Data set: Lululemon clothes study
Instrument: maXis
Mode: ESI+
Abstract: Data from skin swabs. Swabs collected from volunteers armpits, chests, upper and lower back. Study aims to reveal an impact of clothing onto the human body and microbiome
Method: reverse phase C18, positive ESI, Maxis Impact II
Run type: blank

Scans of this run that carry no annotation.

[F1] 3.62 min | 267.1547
Major: 203.098, 267.158. Moderate: 99.044, 105.069, 110.067, 115.076, 115.117, 129.048, 129.989, 141.054, 145.068, 146.070, 167.038, 168.108, 191.105, 205.078, 209.162, 217.052, 217.078, 222.154, 247.071, 249.077.

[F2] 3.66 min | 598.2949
Major: 184.073, 598.300. Moderate: 97.029, 167.064, 167.082, 177.055, 185.077, 193.084, 195.079, 214.119, 235.101, 282.157, 285.075, 296.121, 355.095, 363.099, 367.151, 461.059, 481.284, 566.250, 595.357, 596.343.

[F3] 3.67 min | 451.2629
Major: 449.212, 449.249, 451.269. Moderate: 191.103, 217.134, 225.052, 227.130, 235.110, 249.111, 251.121, 268.126, 291.163, 295.156, 307.171, 319.160, 334.168, 335.186, 401.136, 413.205, 421.139, 426.699, 435.269.

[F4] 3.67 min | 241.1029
Major: 93.072, 191.140, 241.106. Moderate: 99.047, 107.086, 121.100, 123.119, 133.114, 135.075, 139.014, 139.110, 145.099, 165.114, 173.121, 191.199, 205.121, 209.152, 219.122, 224.094, 225.121, 225.151, 227.127.

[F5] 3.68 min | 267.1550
Major: 267.154. Moderate: 83.083, 107.085, 123.953, 159.112, 165.119, 167.072, 182.058, 185.072, 185.113, 186.127, 188.105, 191.111, 191.141, 192.089, 219.099, 220.093, 230.102, 248.170, 249.136.

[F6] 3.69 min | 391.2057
Major: 391.209. Moderate: 137.053, 141.097, 143.098, 173.060, 186.111, 195.089, 199.004, 233.084, 235.129, 239.084, 245.137, 246.988, 257.159, 261.067, 307.157, 337.218, 343.158, 359.076, 389.148, 389.180, 389.255.

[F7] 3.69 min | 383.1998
Major: 107.048, 121.063, 122.033, 127.074, 149.138, 181.090, 196.922, 207.099, 252.110, 265.072, 274.110, 282.110, 291.173, 299.158, 305.220, 307.189, 332.169, 349.197, 365.185, 369.188, 381.193, 383.205.

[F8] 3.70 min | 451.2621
Major: 449.245, 451.266. Moderate: 123.090, 126.066, 136.983, 143.115, 183.101, 205.084, 231.115, 245.142, 265.142, 302.121, 304.194, 309.168, 333.164, 352.136, 374.179, 418.258, 433.226, 434.286, 435.264, 449.183.

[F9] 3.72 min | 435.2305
Major: 163.045, 165.091, 171.080, 181.050, 233.077, 240.071, 241.109, 245.089, 248.095, 249.143, 261.109, 279.088, 279.121, 321.113, 342.085, 351.105, 356.157, 391.211, 419.250, 433.107, 433.214, 433.252.

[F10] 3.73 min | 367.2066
Major: 195.100, 365.198, 367.209. Moderate: 123.044, 169.127, 175.068, 175.139, 179.059, 183.099, 196.102, 198.081, 205.087, 209.108, 233.154, 243.101, 267.159, 284.128, 306.125, 322.170, 331.199, 347.185, 365.138.

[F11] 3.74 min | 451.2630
Major: 335.173, 451.267. Moderate: 98.107, 121.099, 125.100, 159.090, 163.083, 211.117, 227.126, 234.049, 245.155, 277.056, 281.144, 315.160, 333.203, 334.189, 345.109, 379.192, 403.208, 433.222, 449.219, 449.250.

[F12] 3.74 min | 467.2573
Major: 109.062, 125.098, 189.120, 211.059, 249.148, 261.119, 287.140, 291.122, 311.111, 314.104, 447.264, 464.237, 465.242, 467.259. Moderate: 119.086, 189.087, 226.102, 257.064, 389.063, 389.150, 407.254, 433.260.

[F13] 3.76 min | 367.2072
Major: 123.041, 125.075, 135.046, 145.111, 167.075, 175.118, 209.122, 225.111, 255.123, 267.157, 331.220, 345.116, 350.219, 365.165, 365.190, 367.211. Moderate: 176.073, 203.129, 211.099, 227.124, 294.205, 350.155.

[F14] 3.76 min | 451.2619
Major: 391.213, 449.213, 449.248, 451.267. Moderate: 112.080, 123.076, 127.080, 177.092, 194.123, 197.115, 197.157, 205.084, 220.055, 245.135, 313.141, 321.102, 336.141, 343.149, 349.157, 382.145, 397.197, 403.210.

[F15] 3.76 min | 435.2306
Major: 107.085, 125.098, 155.074, 167.072, 175.076, 209.119, 219.211, 225.121, 333.206, 347.146, 377.227, 387.729, 401.168, 410.128, 418.189, 433.219, 435.234. Moderate: 121.066, 203.058, 265.183, 315.096, 320.149.

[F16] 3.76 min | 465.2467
Major: 89.029, 101.060, 127.077, 160.076, 175.078, 205.078, 210.097, 214.122, 223.061, 225.112, 233.072, 240.170, 243.125, 265.139, 347.187, 361.193, 407.109, 445.684, 463.191, 463.234, 463.261, 465.250.

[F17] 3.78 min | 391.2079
Major: 235.095, 389.192, 391.208. Moderate: 99.044, 113.132, 133.058, 134.048, 141.085, 143.105, 153.057, 193.023, 203.109, 251.118, 251.162, 261.086, 279.124, 345.119, 356.186, 361.222, 382.659, 389.164, 389.260.

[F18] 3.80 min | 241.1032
Major: 100.077, 189.106, 211.113, 233.111, 241.103. Moderate: 93.069, 99.081, 113.055, 131.078, 140.081, 162.999, 172.116, 174.991, 183.099, 199.085, 201.062, 204.069, 206.120, 217.069, 223.093, 224.129, 225.111.

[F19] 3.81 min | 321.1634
Major: 187.145, 236.097, 321.167. Moderate: 111.042, 123.043, 137.094, 141.085, 147.072, 178.095, 180.115, 227.015, 233.105, 237.089, 243.110, 261.111, 274.096, 276.203, 301.048, 305.215, 313.975, 319.116, 319.196.

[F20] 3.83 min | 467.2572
Major: 95.083, 167.069, 181.055, 183.110, 197.123, 225.069, 237.176, 246.144, 251.119, 271.071, 288.169, 313.151, 350.173, 393.225, 407.253, 408.113, 409.214, 447.233, 449.218, 465.251, 465.285, 467.261.

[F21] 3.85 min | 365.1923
Major: 100.075, 107.087, 148.111, 151.112, 167.069, 175.139, 193.087, 193.159, 195.112, 225.109, 226.102, 239.115, 249.043, 265.139, 265.182, 274.113, 277.133, 329.196, 347.188, 349.200, 363.211, 365.196.

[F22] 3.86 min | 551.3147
Major: 395.207, 549.216, 549.259, 549.306, 551.319. Moderate: 93.072, 164.046, 170.989, 191.142, 209.058, 327.154, 361.060, 377.159, 407.186, 409.225, 448.239, 480.118, 503.211, 518.201, 533.334, 535.239, 548.180.

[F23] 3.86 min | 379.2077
Major: 119.091, 161.141, 181.020, 185.121, 193.153, 195.109, 197.075, 199.091, 207.137, 208.069, 232.100, 233.114, 252.135, 263.103, 264.097, 265.088, 278.097, 361.264, 377.068, 377.170, 377.241, 379.208.

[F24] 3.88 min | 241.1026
Major: 161.100, 241.104. Moderate: 97.099, 121.063, 172.995, 187.085, 195.065, 195.095, 195.117, 205.104, 205.158, 209.096, 209.156, 211.047, 222.151, 223.096, 224.171, 228.058, 229.088, 230.084, 230.114, 231.088.

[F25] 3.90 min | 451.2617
Major: 333.198, 449.248, 451.263. Moderate: 101.058, 167.105, 169.049, 238.121, 241.053, 250.119, 251.173, 276.154, 309.146, 309.173, 333.163, 335.183, 349.202, 392.172, 399.156, 399.295, 415.245, 430.132, 435.275.

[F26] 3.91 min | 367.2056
Major: 367.208. Moderate: 101.060, 127.070, 137.092, 141.080, 180.118, 189.068, 207.134, 223.096, 239.118, 253.142, 267.153, 271.144, 271.167, 274.113, 326.165, 347.166, 348.212, 349.242, 350.188, 358.653, 365.192.

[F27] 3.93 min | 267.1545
Major: 267.156. Moderate: 95.050, 109.081, 127.072, 136.099, 139.018, 153.101, 208.101, 209.119, 221.125, 226.101, 233.154, 241.078, 243.744, 244.114, 249.124, 251.036, 251.178, 251.200, 252.084, 257.105, 265.030.

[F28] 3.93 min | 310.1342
Major: 95.046, 107.087, 133.102, 153.084, 156.902, 165.096, 169.122, 187.147, 198.058, 211.077, 215.137, 227.165, 243.082, 249.159, 263.162, 267.099, 272.079, 275.189, 293.161, 300.151, 308.155, 310.135.

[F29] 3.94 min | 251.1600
Major: 251.164. Moderate: 121.103, 123.083, 127.110, 135.078, 145.068, 151.108, 159.085, 165.086, 175.115, 190.074, 191.144, 193.062, 203.061, 204.147, 209.122, 212.987, 215.026, 215.056, 233.153, 235.181, 239.035.

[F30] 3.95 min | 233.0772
Major: 233.078. Moderate: 155.002, 158.127, 160.053, 163.109, 187.129, 191.078, 192.106, 195.970, 199.035, 201.082, 212.073, 213.098, 220.099, 222.793, 230.020.

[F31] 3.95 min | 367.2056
Major: 262.117, 365.226, 367.207. Moderate: 80.026, 98.062, 99.050, 130.062, 149.050, 151.075, 162.098, 211.091, 275.149, 282.060, 283.105, 307.192, 309.126, 310.173, 335.659, 348.182, 351.191, 354.105, 365.193.

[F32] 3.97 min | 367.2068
Major: 367.209. Moderate: 101.058, 128.105, 131.045, 134.106, 151.100, 158.114, 169.125, 183.100, 185.116, 222.128, 235.108, 241.165, 244.090, 267.159, 279.168, 285.200, 291.156, 293.137, 347.177, 365.133, 365.198.

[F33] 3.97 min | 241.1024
Major: 106.063, 133.130, 135.088, 161.093, 164.083, 170.030, 172.925, 172.990, 191.150, 193.018, 195.138, 197.118, 202.016, 207.137, 220.085, 221.105, 222.152, 223.061, 223.094, 223.130, 224.141, 232.113.

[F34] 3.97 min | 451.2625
Major: 449.216, 449.253, 451.267. Moderate: 100.076, 162.060, 179.080, 193.121, 205.118, 223.070, 240.976, 251.132, 335.153, 335.184, 341.685, 379.232, 391.200, 393.224, 405.208, 415.242, 432.283, 433.709, 434.263.

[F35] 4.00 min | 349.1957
Major: 349.198. Moderate: 95.052, 108.089, 109.062, 133.063, 181.044, 187.110, 217.049, 221.209, 222.086, 249.148, 251.090, 267.117, 279.108, 285.122, 289.077, 292.125, 294.168, 295.115, 307.164, 309.147, 347.181.

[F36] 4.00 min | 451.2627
Major: 449.253, 451.266. Moderate: 185.097, 204.073, 209.076, 239.069, 245.077, 245.132, 251.131, 253.069, 288.160, 306.185, 312.063, 333.168, 335.178, 336.190, 349.203, 377.181, 393.238, 414.268, 416.123, 433.261.

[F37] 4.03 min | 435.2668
Major: 433.212, 435.273. Moderate: 167.075, 168.059, 181.052, 215.020, 215.079, 221.063, 239.124, 264.058, 265.144, 280.130, 291.159, 291.188, 293.215, 314.142, 319.181, 325.151, 336.122, 375.123, 379.142, 380.185.

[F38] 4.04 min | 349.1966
Major: 349.197. Minor: 95.052, 99.038, 107.083, 113.060, 177.129, 183.030, 183.100, 207.142, 210.033, 218.151, 235.135, 244.043, 249.228, 289.090, 293.011, 293.205, 305.133, 315.202, 330.230, 331.168, 347.174.

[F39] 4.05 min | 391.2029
Major: 95.089, 135.078, 143.067, 151.114, 153.096, 164.983, 171.098, 187.093, 191.141, 193.092, 223.117, 242.108, 247.042, 247.985, 263.082, 308.121, 313.117, 314.129, 375.224, 381.067, 389.191, 389.258.

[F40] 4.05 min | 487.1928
Major: 108.052, 191.106, 198.136, 203.135, 249.145, 261.107, 325.100, 325.141, 326.148, 451.250, 457.146, 485.235. Moderate: 157.101, 171.080, 182.080, 189.117, 195.071, 210.122, 235.168, 244.099, 263.076, 400.155.

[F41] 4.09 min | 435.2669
Major: 401.221, 435.271. Moderate: 99.080, 125.095, 153.081, 163.050, 189.107, 193.090, 195.140, 206.106, 213.117, 227.126, 236.141, 243.055, 262.111, 299.193, 319.153, 372.184, 415.189, 420.236, 433.173, 433.254.

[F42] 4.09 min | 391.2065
Major: 148.002, 149.096, 165.115, 175.094, 179.163, 183.113, 185.113, 190.124, 201.116, 203.041, 227.115, 272.096, 273.148, 284.128, 303.022, 329.099, 331.179, 339.215, 348.175, 352.185, 371.054, 389.190.

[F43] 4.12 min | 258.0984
Major: 105.036, 117.081, 125.060, 126.053, 127.063, 155.032, 163.200, 164.083, 165.084, 175.105, 186.150, 197.009, 197.087, 209.108, 215.018, 217.026, 226.105, 233.030, 240.130, 240.176, 241.146, 243.043.

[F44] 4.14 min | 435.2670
Major: 319.154, 433.224, 433.253, 435.270. Moderate: 91.049, 119.082, 153.094, 167.062, 195.100, 209.131, 223.091, 253.193, 263.082, 263.118, 265.115, 265.144, 301.097, 305.130, 309.182, 350.256, 361.157, 402.214.

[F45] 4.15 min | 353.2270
Major: 351.211, 353.230. Moderate: 163.106, 165.087, 175.110, 182.072, 183.089, 193.060, 213.109, 217.129, 225.109, 231.118, 235.095, 241.106, 244.208, 251.153, 251.210, 295.224, 322.156, 334.216, 335.183, 337.212.

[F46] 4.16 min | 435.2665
Major: 245.068, 433.224, 435.271. Moderate: 125.098, 165.088, 171.148, 209.114, 212.055, 224.175, 228.056, 233.076, 261.116, 319.151, 335.149, 362.193, 374.754, 381.235, 386.205, 408.110, 417.262, 430.137, 433.184.

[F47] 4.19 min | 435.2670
Major: 122.073, 123.042, 123.119, 155.106, 196.126, 207.105, 221.081, 232.127, 237.004, 242.161, 257.076, 275.090, 287.092, 291.193, 377.230, 406.273, 415.227, 417.243, 417.267, 419.277, 433.223, 433.252.

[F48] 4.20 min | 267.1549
Major: 267.155. Moderate: 99.042, 123.039, 127.045, 139.107, 163.085, 167.105, 177.132, 186.076, 189.128, 191.110, 194.117, 228.085, 231.137, 249.067, 249.193, 251.158, 251.203, 256.106, 259.044, 261.060, 265.140.

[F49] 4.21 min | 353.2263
Major: 109.062, 193.217, 225.075, 280.146, 284.147, 293.176, 332.655, 351.207, 353.227. Moderate: 149.096, 153.089, 157.101, 160.994, 173.149, 175.112, 187.134, 195.137, 197.148, 246.081, 276.085, 297.105, 320.124.

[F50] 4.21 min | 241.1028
Major: 89.057, 109.066, 171.988, 172.071, 179.000, 198.108, 219.116, 221.036, 222.104, 223.173, 231.109, 241.103. Moderate: 149.011, 149.096, 167.100, 180.104, 181.121, 221.119, 223.045, 223.129, 232.731, 233.011.

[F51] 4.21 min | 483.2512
Major: 93.030, 117.056, 121.072, 123.043, 126.061, 129.055, 175.078, 205.112, 221.054, 233.080, 233.111, 281.141, 306.100, 313.119, 365.188, 367.212, 465.232, 466.156, 481.193, 481.243, 481.308, 483.255.

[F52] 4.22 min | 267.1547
Major: 267.157. Moderate: 81.068, 105.091, 113.096, 123.081, 123.116, 125.051, 130.087, 135.078, 149.101, 167.103, 171.041, 173.063, 189.158, 191.105, 195.098, 203.067, 212.104, 231.143, 249.142, 251.162, 255.094.

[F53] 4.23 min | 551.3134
Major: 105.069, 164.076, 169.088, 177.089, 227.130, 235.132, 246.072, 251.123, 289.143, 309.167, 333.197, 335.182, 336.183, 433.256, 434.224, 435.270, 442.088, 447.279, 533.308, 549.302, 549.373, 551.319.

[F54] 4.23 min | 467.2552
Major: 99.047, 99.074, 123.043, 179.106, 183.102, 194.143, 207.071, 207.096, 220.138, 228.100, 251.131, 267.127, 338.163, 377.196, 382.846, 387.230, 421.174, 442.201, 451.170, 465.198, 465.241, 465.281.

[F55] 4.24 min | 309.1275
Major: 99.044, 105.032, 119.091, 135.113, 137.090, 149.077, 153.044, 164.066, 190.063, 191.069, 209.096, 209.153, 213.109, 248.951, 256.068, 265.192, 275.201, 281.061, 291.170, 291.194, 299.192, 307.150.

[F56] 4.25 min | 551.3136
Major: 184.071, 257.104, 533.303, 549.254, 549.301, 551.314, 551.320. Moderate: 162.063, 209.068, 229.113, 231.134, 243.058, 301.087, 309.171, 323.132, 333.172, 351.259, 425.195, 440.090, 454.213, 477.269, 481.289.

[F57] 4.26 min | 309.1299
Major: 307.152, 309.131. Moderate: 93.072, 99.042, 105.047, 107.089, 109.066, 137.062, 153.052, 179.075, 181.018, 207.103, 228.103, 235.166, 243.111, 259.044, 263.089, 273.191, 292.163, 293.172, 293.210, 296.142.

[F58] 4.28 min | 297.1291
Major: 133.102, 174.084, 217.099, 223.091, 263.079, 277.172, 297.128. Moderate: 166.090, 167.108, 176.140, 183.103, 204.090, 208.095, 210.120, 221.123, 231.170, 235.135, 251.191, 257.071, 261.176, 275.087, 281.164.

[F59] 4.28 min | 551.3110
Major: 120.056, 123.044, 177.055, 184.039, 186.101, 239.125, 251.126, 254.110, 269.158, 319.146, 333.168, 334.165, 335.180, 337.102, 348.138, 349.198, 357.207, 399.125, 457.198, 533.287, 549.301, 549.360.

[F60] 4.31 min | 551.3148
Major: 137.058, 189.129, 207.146, 267.150, 291.150, 293.169, 295.185, 296.146, 309.167, 347.091, 391.243, 440.232, 495.354, 515.295, 519.137, 527.510, 549.307, 549.375, 551.317. Moderate: 125.098, 363.179, 476.237.

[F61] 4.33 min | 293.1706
Major: 123.043, 195.090, 293.172. Moderate: 105.071, 125.093, 129.055, 138.100, 149.096, 150.992, 175.142, 177.087, 178.090, 183.105, 186.158, 189.117, 199.141, 213.098, 231.022, 233.109, 256.136, 256.168, 271.082.

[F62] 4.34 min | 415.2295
Major: 125.096, 189.109, 227.129, 397.230, 415.236. Moderate: 96.049, 135.081, 153.089, 165.100, 175.115, 207.100, 213.086, 219.066, 222.125, 225.115, 253.155, 261.087, 263.115, 302.159, 317.171, 343.221, 399.216.

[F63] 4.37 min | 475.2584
Major: 131.049, 131.081, 177.061, 195.102, 197.101, 217.143, 227.121, 237.143, 261.091, 263.163, 303.091, 316.686, 328.135, 338.046, 373.213, 383.157, 401.204, 409.826, 411.097, 437.274, 441.270, 459.260.
